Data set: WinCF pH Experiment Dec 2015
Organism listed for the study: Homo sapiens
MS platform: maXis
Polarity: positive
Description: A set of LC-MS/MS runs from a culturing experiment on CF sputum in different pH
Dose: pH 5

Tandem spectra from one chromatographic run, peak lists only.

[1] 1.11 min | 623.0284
picco 623.0331 int. 100
picco 540.0082 int. 83
picco 175.1175 int. 39
picco 559.0192 int. 31
picco 414.0451 int. 28
picco 147.1103 int. 28
picco 400.9152 int. 27
picco 489.9970 int. 26
picco 217.0760 int. 24
picco 238.1579 int. 21

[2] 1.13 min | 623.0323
picco 623.0386 int. 100
picco 540.0233 int. 64
picco 115.0456 int. 34
picco 235.0783 int. 33
picco 423.1064 int. 32
picco 244.1994 int. 29
picco 539.9913 int. 29
picco 146.0608 int. 28
picco 109.1022 int. 28
picco 494.9553 int. 27

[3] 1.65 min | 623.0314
picco 623.0280 int. 100
picco 395.9584 int. 42
picco 381.0147 int. 39
picco 286.0456 int. 35
picco 476.9617 int. 33
picco 394.9858 int. 32
picco 541.0109 int. 30
picco 393.9809 int. 29
picco 422.0598 int. 29
picco 190.0711 int. 27

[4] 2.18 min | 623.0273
picco 540.0042 int. 100
picco 274.9395 int. 66
picco 335.1736 int. 65
picco 359.2365 int. 61
picco 418.7465 int. 59
picco 540.0737 int. 59
picco 558.0157 int. 57
picco 197.8675 int. 56
picco 146.0512 int. 55
picco 331.9929 int. 54

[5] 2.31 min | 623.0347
picco 623.0312 int. 100
picco 540.0124 int. 61
picco 600.9503 int. 60
picco 351.9684 int. 53
picco 413.9850 int. 53
picco 386.0068 int. 50
picco 386.2451 int. 47
picco 393.9622 int. 47
picco 327.9598 int. 42
picco 541.0171 int. 39

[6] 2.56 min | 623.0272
picco 623.0230 int. 100
picco 507.1667 int. 45
picco 539.9968 int. 45
picco 477.9728 int. 40
picco 333.1246 int. 39
picco 430.0668 int. 39
picco 596.5432 int. 38
picco 432.8127 int. 34
picco 462.8417 int. 34
picco 476.7981 int. 33

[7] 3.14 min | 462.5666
picco 442.2398 int. 100
picco 270.1483 int. 55
picco 443.2511 int. 37
picco 189.0847 int. 30
picco 155.0783 int. 29
picco 127.0876 int. 26
picco 282.1138 int. 24
picco 385.2128 int. 23
picco 110.0707 int. 22
picco 361.9462 int. 20

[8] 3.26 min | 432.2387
picco 155.0805 int. 100
picco 212.1062 int. 34
picco 127.0865 int. 33
picco 240.1691 int. 27
picco 268.1532 int. 24
picco 425.2150 int. 22
picco 145.1064 int. 20
picco 339.8268 int. 19
picco 403.7228 int. 19
picco 244.1252 int. 19

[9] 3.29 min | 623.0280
picco 623.0313 int. 100
picco 607.8021 int. 71
picco 343.0153 int. 58
picco 468.1042 int. 56
picco 256.1506 int. 55
picco 512.9854 int. 55
picco 450.5429 int. 54
picco 533.2588 int. 53
picco 187.1069 int. 51
picco 129.0989 int. 50

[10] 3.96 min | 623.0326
picco 623.0332 int. 100
picco 477.9947 int. 33
picco 415.9803 int. 32
picco 540.0113 int. 32
picco 479.0755 int. 29
picco 406.0419 int. 28
picco 395.0689 int. 27
picco 587.1255 int. 27
picco 369.9708 int. 27
picco 448.8260 int. 27

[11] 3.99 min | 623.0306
picco 623.0281 int. 100
picco 540.0132 int. 57
picco 285.2030 int. 41
picco 129.0989 int. 32
picco 475.9966 int. 31
picco 601.5301 int. 29
picco 250.8395 int. 28
picco 438.9093 int. 28
picco 133.0864 int. 28
picco 353.9551 int. 27

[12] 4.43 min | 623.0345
picco 623.0419 int. 100
picco 245.1234 int. 77
picco 197.1247 int. 72
picco 460.9789 int. 71
picco 211.0792 int. 69
picco 278.1136 int. 68
picco 233.0806 int. 67
picco 168.0302 int. 66
picco 407.2055 int. 66
picco 189.1382 int. 61

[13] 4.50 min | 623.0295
picco 477.9757 int. 100
picco 483.0612 int. 96
picco 233.1597 int. 94
picco 394.9993 int. 93
picco 439.0307 int. 93
picco 364.9838 int. 84
picco 278.8636 int. 73
picco 563.8703 int. 71
picco 344.1986 int. 69
picco 414.7462 int. 69

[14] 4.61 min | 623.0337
picco 557.9939 int. 100
picco 466.9564 int. 71
picco 565.7830 int. 62
picco 417.1417 int. 59
picco 529.2905 int. 59
picco 232.1103 int. 58
picco 441.0025 int. 58
picco 540.0745 int. 58
picco 558.0399 int. 57
picco 187.1449 int. 56

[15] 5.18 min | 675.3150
picco 437.1935 int. 100
picco 438.1982 int. 34
picco 261.1109 int. 18
picco 485.5540 int. 14
picco 437.1242 int. 13
picco 345.1834 int. 12
picco 439.1993 int. 11
picco 175.1228 int. 10
picco 242.1474 int. 10
picco 470.0543 int. 10

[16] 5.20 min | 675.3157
picco 437.1874 int. 100
picco 261.1121 int. 23
picco 438.1937 int. 21
picco 471.7323 int. 15
picco 572.9786 int. 14
picco 647.8243 int. 14
picco 418.3238 int. 13
picco 343.2101 int. 12
picco 427.8841 int. 12
picco 554.8373 int. 12

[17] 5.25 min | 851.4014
picco 437.1969 int. 100
picco 438.2006 int. 23
picco 523.3707 int. 15
picco 414.2802 int. 14
picco 417.2351 int. 14
picco 537.0850 int. 13
picco 529.2951 int. 12
picco 244.0631 int. 12
picco 361.2330 int. 12
picco 567.2593 int. 12

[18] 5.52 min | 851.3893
picco 437.1930 int. 100
picco 438.1928 int. 41
picco 663.4509 int. 16
picco 437.2945 int. 13
picco 140.0740 int. 11
picco 512.2017 int. 11
picco 569.1163 int. 11
picco 479.0444 int. 10
picco 809.3246 int. 10
picco 416.2162 int. 10

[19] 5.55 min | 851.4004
picco 437.1906 int. 100
picco 438.1974 int. 23
picco 184.0679 int. 21
picco 582.2766 int. 11
picco 395.3109 int. 10
picco 571.0391 int. 9
picco 438.2810 int. 9
picco 154.1488 int. 9
picco 394.8486 int. 9
picco 612.9933 int. 9

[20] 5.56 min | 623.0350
picco 623.0298 int. 100
picco 558.0217 int. 91
picco 540.0329 int. 86
picco 206.1145 int. 76
picco 429.7863 int. 68
picco 310.2060 int. 63
picco 283.9622 int. 59
picco 417.0484 int. 59
picco 558.1392 int. 59
picco 259.1340 int. 58

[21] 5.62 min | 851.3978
picco 437.1921 int. 100
picco 438.1962 int. 69
picco 184.0700 int. 23
picco 393.1677 int. 18
picco 498.8604 int. 14
picco 396.8738 int. 13
picco 474.0023 int. 13
picco 350.1767 int. 12
picco 289.0466 int. 12
picco 537.2879 int. 11

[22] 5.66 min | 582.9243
picco 540.9115 int. 100
picco 352.9435 int. 73
picco 542.9111 int. 46
picco 354.9429 int. 40
picco 538.9221 int. 34
picco 539.9138 int. 27
picco 541.9070 int. 22
picco 353.9476 int. 22
picco 379.0421 int. 18
picco 381.0303 int. 16

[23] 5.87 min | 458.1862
picco 337.2030 int. 100
picco 319.1938 int. 73
picco 338.2057 int. 21
picco 355.2152 int. 16
picco 154.9336 int. 14
picco 119.0844 int. 14
picco 303.2175 int. 12
picco 320.1958 int. 12
picco 135.0768 int. 8
picco 184.0709 int. 8

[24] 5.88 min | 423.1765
picco 142.9359 int. 100
picco 207.1231 int. 12
picco 154.1289 int. 12
picco 379.1823 int. 11
picco 203.0748 int. 11
picco 323.2103 int. 11
picco 144.9339 int. 11
picco 321.1585 int. 9
picco 202.1240 int. 9
picco 239.1016 int. 9

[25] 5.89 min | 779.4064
picco 303.2265 int. 100
picco 304.2329 int. 15
picco 437.1924 int. 15
picco 321.2414 int. 9
picco 322.2400 int. 7
picco 363.2062 int. 6
picco 138.0533 int. 5
picco 456.9028 int. 5
picco 367.2844 int. 4
picco 405.1881 int. 4

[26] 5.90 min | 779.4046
picco 303.2271 int. 100
picco 304.2303 int. 22
picco 321.2426 int. 22
picco 303.1014 int. 11
picco 441.1159 int. 9
picco 437.1880 int. 9
picco 583.4612 int. 8
picco 303.7316 int. 8
picco 262.9082 int. 8
picco 365.1585 int. 7

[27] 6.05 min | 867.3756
picco 453.1661 int. 100
picco 437.1987 int. 27
picco 454.1700 int. 25
picco 455.1562 int. 25
picco 409.1818 int. 17
picco 605.5550 int. 15
picco 159.1122 int. 14
picco 438.1812 int. 14
picco 265.1693 int. 13
picco 604.5361 int. 13

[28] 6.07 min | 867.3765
picco 453.1664 int. 100
picco 454.1669 int. 23
picco 437.1966 int. 17
picco 119.0764 int. 9
picco 250.1759 int. 9
picco 210.1586 int. 9
picco 807.3085 int. 8
picco 456.1517 int. 8
picco 540.4448 int. 8
picco 809.2471 int. 8

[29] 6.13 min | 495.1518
picco 495.1497 int. 100
picco 437.1834 int. 20
picco 184.0701 int. 20
picco 459.1725 int. 18
picco 438.1964 int. 9
picco 242.0760 int. 8
picco 78.9233 int. 7
picco 129.1416 int. 7
picco 399.1931 int. 7
picco 197.1844 int. 6

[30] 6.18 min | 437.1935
picco 437.1922 int. 100
picco 303.1168 int. 13
picco 304.1238 int. 8
picco 166.0340 int. 6
picco 185.0055 int. 5
picco 119.0841 int. 5
picco 107.0832 int. 5
picco 217.0646 int. 4
picco 91.0529 int. 4
picco 122.0162 int. 4
